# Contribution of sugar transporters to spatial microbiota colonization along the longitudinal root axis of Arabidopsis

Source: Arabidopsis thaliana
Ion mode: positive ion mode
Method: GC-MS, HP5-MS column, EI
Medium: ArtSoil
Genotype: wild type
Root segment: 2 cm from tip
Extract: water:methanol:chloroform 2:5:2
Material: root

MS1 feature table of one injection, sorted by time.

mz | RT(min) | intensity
71.028 | 5.26 | 2.4e3
71.981 | 5.26 | 2.0e3
162.073 | 5.26 | 2.5e3
308.951 | 5.27 | 2.2e3
126.013 | 5.27 | 7.0e3
103.049 | 5.27 | 3.7e3
150.050 | 5.27 | 3.1e3
191.107 | 5.28 | 1.8e4
194.981 | 5.29 | 4.8e3
124.995 | 5.29 | 1.0e4
127.021 | 5.29 | 1.0e4
285.040 | 5.29 | 8.0e3
192.003 | 5.29 | 7.8e3
178.990 | 5.29 | 7.4e3
118.995 | 5.29 | 7.3e3
193.980 | 5.29 | 7.2e3
102.964 | 5.29 | 7.1e3
202.997 | 5.29 | 6.6e3
234.966 | 5.29 | 6.6e3
299.055 | 5.29 | 5.8e3
133.511 | 5.29 | 4.6e3
176.036 | 5.29 | 3.8e3
117.050 | 5.29 | 3.3e3
177.985 | 5.29 | 2.6e3
111.985 | 5.29 | 2.5e3
235.966 | 5.29 | 2.1e3
80.994 | 5.29 | 2.1e3
262.109 | 5.30 | 1.7e4
224.077 | 5.30 | 8.6e3
206.043 | 5.30 | 8.0e3
119.032 | 5.30 | 7.1e3
115.001 | 5.30 | 6.9e3
117.017 | 5.30 | 6.7e3
162.967 | 5.30 | 6.0e3
268.012 | 5.30 | 5.4e3
174.041 | 5.30 | 5.2e3
164.974 | 5.30 | 4.8e3
190.018 | 5.30 | 4.5e3
159.112 | 5.30 | 3.6e3
151.031 | 5.30 | 2.8e3
146.936 | 5.30 | 2.8e3
125.496 | 5.30 | 2.7e3
104.980 | 5.30 | 2.0e3
110.981 | 5.30 | 2.0e3
176.087 | 5.30 | 3.3e3
247.076 | 5.30 | 2.7e3
95.012 | 5.30 | 2.2e3
140.028 | 5.30 | 2.7e3
160.039 | 5.31 | 1.3e4
133.042 | 5.34 | 3.1e3
150.049 | 5.38 | 2.0e3
133.038 | 5.38 | 2.9e3
100.011 | 5.41 | 2.1e3
235.095 | 5.41 | 2.6e3
117.070 | 5.43 | 6.9e3
89.040 | 5.44 | 1.1e4
118.052 | 5.44 | 2.3e3
83.084 | 5.44 | 2.0e3
84.091 | 5.44 | 2.2e3
132.047 | 5.45 | 2.0e3
84.024 | 5.45 | 2.7e3
128.074 | 5.46 | 1.2e4
83.005 | 5.46 | 8.3e3
85.021 | 5.46 | 3.1e3
98.026 | 5.46 | 2.3e3
70.013 | 5.46 | 2.0e3
208.027 | 5.47 | 2.0e3
191.043 | 5.48 | 2.7e3
133.037 | 5.48 | 2.2e3
118.046 | 5.49 | 3.1e3
116.050 | 5.49 | 8.7e3
144.045 | 5.49 | 6.6e3
100.055 | 5.49 | 3.9e3
129.034 | 5.49 | 3.8e3
88.020 | 5.49 | 3.4e3
150.052 | 5.50 | 2.1e3
249.052 | 5.51 | 2.1e3
192.982 | 5.52 | 3.0e3
265.013 | 5.52 | 1.1e4
248.983 | 5.52 | 6.3e3
190.997 | 5.52 | 4.4e3
266.015 | 5.52 | 3.5e3
284.043 | 5.52 | 2.2e3
250.989 | 5.52 | 2.1e3
267.013 | 5.53 | 2.4e3
82.076 | 5.54 | 7.4e3
83.083 | 5.54 | 5.8e3
67.053 | 5.55 | 8.4e3
71.084 | 5.55 | 2.5e3
104.050 | 5.56 | 1.7e4
74.044 | 5.56 | 1.7e4
119.073 | 5.56 | 8.5e3
69.068 | 5.56 | 6.8e3
84.091 | 5.56 | 2.9e3
160.077 | 5.56 | 2.8e3
100.017 | 5.56 | 2.2e3
133.035 | 5.62 | 2.0e3
71.084 | 5.64 | 4.1e3
154.100 | 5.66 | 2.3e3
102.070 | 5.72 | 7.8e3
150.064 | 5.74 | 3.2e3
102.035 | 5.74 | 1.2e4
175.099 | 5.75 | 5.2e3
160.077 | 5.75 | 3.2e3
75.103 | 5.75 | 1.0e4
133.033 | 5.76 | 2.1e3
88.056 | 5.80 | 4.0e3
137.026 | 5.82 | 2.5e3
168.069 | 5.82 | 2.5e3
93.055 | 5.82 | 2.2e3
167.071 | 5.83 | 1.5e4
122.003 | 5.83 | 1.1e4
75.103 | 5.83 | 8.9e3
97.045 | 5.83 | 3.2e3
83.029 | 5.83 | 2.5e3
137.024 | 5.83 | 2.3e3
95.030 | 5.83 | 2.1e3
226.037 | 5.85 | 3.8e3
176.984 | 5.85 | 2.9e3
280.065 | 5.85 | 2.9e3
225.038 | 5.85 | 1.8e4
279.065 | 5.85 | 1.0e4
131.034 | 5.85 | 1.0e4
247.003 | 5.85 | 7.8e3
210.023 | 5.85 | 6.9e3
189.017 | 5.85 | 5.1e3
211.015 | 5.85 | 3.2e3
265.046 | 5.85 | 2.8e3
117.018 | 5.85 | 2.5e3
227.035 | 5.85 | 2.4e3
203.032 | 5.85 | 2.1e3
263.035 | 5.86 | 5.7e3
281.057 | 5.86 | 2.6e3
83.047 | 5.93 | 3.7e3
174.054 | 5.97 | 1.2e4
74.016 | 5.97 | 4.6e3
89.040 | 5.97 | 3.0e3
295.096 | 5.98 | 8.4e3
208.028 | 5.98 | 6.9e3
209.023 | 5.98 | 4.4e3
190.997 | 5.98 | 2.4e3
225.037 | 5.98 | 2.0e3
72.053 | 5.99 | 7.7e3
151.053 | 6.02 | 6.3e3
71.084 | 6.02 | 8.8e3
85.099 | 6.02 | 4.2e3
70.076 | 6.02 | 2.7e3
133.012 | 6.05 | 1.2e4
133.040 | 6.05 | 7.1e3
205.046 | 6.05 | 4.1e3
164.980 | 6.05 | 3.6e3
193.007 | 6.06 | 1.5e4
263.034 | 6.06 | 1.5e4
189.017 | 6.06 | 1.4e4
176.984 | 6.06 | 9.2e3
298.094 | 6.06 | 9.1e3
211.016 | 6.06 | 7.8e3
265.046 | 6.06 | 7.5e3
117.017 | 6.06 | 5.6e3
203.032 | 6.06 | 5.0e3
115.000 | 6.06 | 4.5e3
162.968 | 6.06 | 4.5e3
100.019 | 6.06 | 4.4e3
118.997 | 6.06 | 4.2e3
145.043 | 6.06 | 3.7e3
119.031 | 6.06 | 3.4e3
88.017 | 6.06 | 3.3e3
175.003 | 6.06 | 3.1e3
299.092 | 6.06 | 2.8e3
140.034 | 6.06 | 2.8e3
266.049 | 6.06 | 2.5e3
178.988 | 6.06 | 2.5e3
131.064 | 6.06 | 1.6e4
60.024 | 6.06 | 1.3e4
64.011 | 6.06 | 1.3e4
63.005 | 6.06 | 1.1e4
187.085 | 6.06 | 1.1e4
118.046 | 6.06 | 8.5e3
88.055 | 6.06 | 5.7e3
132.059 | 6.06 | 5.6e3
104.012 | 6.06 | 4.6e3
91.033 | 6.06 | 3.7e3
70.018 | 6.06 | 3.2e3
80.995 | 6.06 | 2.7e3
86.040 | 6.06 | 2.6e3
124.006 | 6.06 | 2.6e3
85.045 | 6.06 | 2.5e3
71.084 | 6.09 | 3.5e3
85.098 | 6.09 | 2.0e3
75.103 | 6.10 | 1.2e4
150.049 | 6.10 | 1.2e4
193.084 | 6.10 | 9.5e3
151.040 | 6.10 | 6.7e3
203.050 | 6.10 | 6.4e3
103.001 | 6.10 | 6.1e3
105.015 | 6.10 | 2.9e3
102.041 | 6.10 | 2.8e3
87.057 | 6.10 | 2.0e3
88.032 | 6.10 | 1.5e4
61.010 | 6.10 | 1.3e4
129.034 | 6.10 | 1.0e4
175.057 | 6.10 | 8.9e3
101.039 | 6.10 | 8.6e3
115.002 | 6.10 | 6.6e3
66.521 | 6.10 | 6.5e3
67.016 | 6.10 | 5.0e3
87.023 | 6.10 | 3.6e3
70.020 | 6.10 | 3.3e3
91.053 | 6.10 | 2.9e3
74.969 | 6.10 | 2.6e3
88.533 | 6.10 | 2.5e3
71.029 | 6.10 | 2.4e3
173.095 | 6.11 | 5.7e3
143.048 | 6.11 | 3.3e3
242.075 | 6.12 | 3.6e3
168.059 | 6.12 | 8.0e3
108.023 | 6.12 | 6.7e3
118.047 | 6.12 | 4.8e3
159.080 | 6.12 | 2.6e3
128.085 | 6.13 | 3.6e3
186.051 | 6.16 | 3.3e3
221.079 | 6.17 | 8.7e3
131.045 | 6.19 | 1.3e4
118.040 | 6.19 | 3.4e3
132.054 | 6.19 | 3.3e3
145.064 | 6.19 | 2.1e3
116.028 | 6.19 | 2.0e3
129.034 | 6.20 | 6.1e3
81.067 | 6.20 | 3.8e3
105.030 | 6.24 | 2.6e3
192.063 | 6.25 | 2.5e3
103.055 | 6.25 | 2.8e3
66.020 | 6.25 | 1.2e4
66.520 | 6.25 | 2.3e3
177.073 | 6.26 | 1.4e4
205.067 | 6.26 | 7.7e3
133.043 | 6.26 | 7.3e3
161.078 | 6.26 | 5.1e3
150.049 | 6.26 | 3.4e3
281.087 | 6.27 | 2.1e3
237.042 | 6.27 | 2.6e3
193.003 | 6.27 | 2.3e3
209.016 | 6.27 | 2.0e3
207.028 | 6.27 | 9.3e3
70.075 | 6.32 | 2.2e3
201.125 | 6.33 | 2.4e3
200.124 | 6.33 | 2.3e3
79.120 | 6.35 | 5.1e3
156.079 | 6.38 | 2.5e3
146.067 | 6.38 | 2.4e3
154.028 | 6.39 | 2.5e3
71.059 | 6.40 | 9.7e3
110.018 | 6.40 | 7.6e3
128.079 | 6.40 | 7.6e3
69.039 | 6.40 | 4.0e3
100.084 | 6.40 | 3.0e3
217.066 | 6.40 | 2.3e3
170.020 | 6.41 | 2.4e3
173.094 | 6.45 | 1.8e4
130.072 | 6.45 | 1.3e4
117.070 | 6.45 | 1.2e4
155.084 | 6.45 | 1.1e4
115.054 | 6.45 | 7.0e3
154.028 | 6.45 | 1.4e4
144.093 | 6.45 | 6.6e3
81.067 | 6.45 | 4.3e3
129.068 | 6.45 | 2.1e3
83.083 | 6.50 | 2.6e3
201.125 | 6.50 | 4.8e3
95.083 | 6.50 | 4.2e3
113.093 | 6.51 | 8.5e3
70.076 | 6.51 | 2.3e3
71.084 | 6.52 | 5.8e3
85.099 | 6.52 | 2.9e3
151.036 | 6.56 | 1.8e4
133.015 | 6.56 | 5.0e3
274.046 | 6.56 | 4.7e3
152.035 | 6.56 | 3.8e3
187.146 | 6.56 | 7.4e3
103.053 | 6.56 | 4.4e3
151.993 | 6.56 | 4.3e3
153.027 | 6.56 | 2.1e3
74.046 | 6.56 | 7.5e3
73.122 | 6.57 | 4.2e3
133.040 | 6.57 | 3.3e3
103.017 | 6.57 | 2.8e3
100.054 | 6.57 | 2.7e3
190.102 | 6.57 | 4.6e3
100.055 | 6.57 | 2.7e3
70.075 | 6.57 | 2.3e3
71.083 | 6.58 | 2.9e3
66.019 | 6.58 | 7.2e3
204.082 | 6.58 | 1.7e4
150.051 | 6.58 | 2.1e3
266.991 | 6.67 | 3.8e3
214.046 | 6.71 | 4.0e3
204.082 | 6.74 | 2.5e3
102.071 | 6.75 | 1.7e4
155.012 | 6.75 | 9.8e3
240.026 | 6.75 | 7.7e3
225.054 | 6.75 | 6.4e3
278.100 | 6.75 | 5.4e3
332.069 | 6.75 | 5.0e3
221.079 | 6.75 | 3.5e3
205.053 | 6.75 | 2.4e3
105.016 | 6.75 | 3.4e3
88.017 | 6.75 | 3.2e3
103.068 | 6.75 | 2.2e3
107.074 | 6.75 | 2.0e3
97.087 | 6.75 | 1.3e4
154.119 | 6.75 | 1.2e4
83.083 | 6.75 | 1.2e4
139.132 | 6.75 | 1.1e4
82.065 | 6.75 | 9.9e3
124.109 | 6.75 | 9.6e3
67.052 | 6.75 | 5.1e3
81.067 | 6.75 | 5.1e3
126.088 | 6.75 | 4.2e3
69.067 | 6.75 | 4.1e3
96.081 | 6.75 | 4.1e3
87.065 | 6.75 | 3.7e3
94.064 | 6.75 | 3.5e3
111.102 | 6.75 | 3.4e3
122.095 | 6.75 | 3.2e3
95.079 | 6.75 | 3.2e3
93.066 | 6.75 | 2.4e3
105.067 | 6.75 | 2.4e3
138.124 | 6.75 | 2.3e3
169.142 | 6.76 | 7.3e3
141.112 | 6.76 | 2.8e3
266.993 | 6.78 | 3.9e3
325.105 | 6.80 | 9.1e3
265.013 | 6.80 | 5.7e3
248.983 | 6.80 | 4.0e3
326.104 | 6.80 | 2.7e3
190.997 | 6.80 | 2.0e3
228.059 | 6.81 | 2.6e3
139.132 | 6.82 | 1.0e4
82.064 | 6.82 | 7.7e3
169.142 | 6.82 | 6.6e3
67.052 | 6.82 | 5.1e3
126.089 | 6.82 | 3.9e3
69.067 | 6.82 | 3.8e3
96.082 | 6.82 | 3.7e3
111.102 | 6.82 | 3.0e3
93.065 | 6.82 | 2.5e3
107.076 | 6.82 | 2.1e3
97.087 | 6.82 | 1.3e4
154.119 | 6.82 | 1.3e4
83.083 | 6.82 | 1.1e4
124.109 | 6.82 | 8.7e3
81.067 | 6.82 | 4.0e3
87.065 | 6.82 | 3.6e3
94.064 | 6.82 | 3.3e3
122.095 | 6.82 | 2.9e3
95.080 | 6.82 | 2.5e3
141.112 | 6.82 | 2.5e3
138.124 | 6.82 | 2.2e3
68.051 | 6.82 | 2.1e3
171.079 | 6.85 | 3.0e3
157.063 | 6.85 | 2.4e3
131.083 | 6.86 | 6.3e3
156.044 | 6.88 | 2.6e3
190.078 | 6.89 | 2.7e3
173.058 | 6.89 | 2.8e3
145.065 | 6.90 | 4.4e3
125.039 | 6.92 | 6.2e3
169.029 | 6.92 | 2.8e3
110.019 | 6.92 | 1.3e4
225.053 | 6.92 | 1.2e4
221.079 | 6.92 | 7.5e3
205.048 | 6.92 | 7.4e3
162.035 | 6.92 | 3.6e3
133.016 | 6.92 | 3.2e3
332.068 | 6.92 | 3.1e3
151.037 | 6.92 | 2.0e3
222.079 | 6.93 | 2.0e3
157.064 | 6.93 | 5.5e3
171.079 | 6.93 | 4.2e3
341.010 | 6.95 | 3.7e3
152.048 | 6.96 | 8.2e3
150.040 | 6.96 | 2.1e3
167.072 | 6.96 | 2.0e3
67.016 | 7.01 | 7.3e3
147.436 | 7.01 | 7.1e3
87.124 | 7.01 | 3.9e3
224.076 | 7.01 | 3.6e3
153.034 | 7.01 | 3.4e3
166.063 | 7.01 | 3.2e3
147.555 | 7.01 | 3.1e3
239.097 | 7.01 | 3.0e3
84.025 | 7.01 | 2.5e3
142.984 | 7.01 | 2.3e3
176.038 | 7.01 | 1.8e4
143.990 | 7.01 | 1.8e4
99.013 | 7.01 | 1.4e4
86.971 | 7.01 | 1.4e4
121.023 | 7.01 | 1.2e4
87.002 | 7.01 | 1.2e4
66.520 | 7.01 | 1.1e4
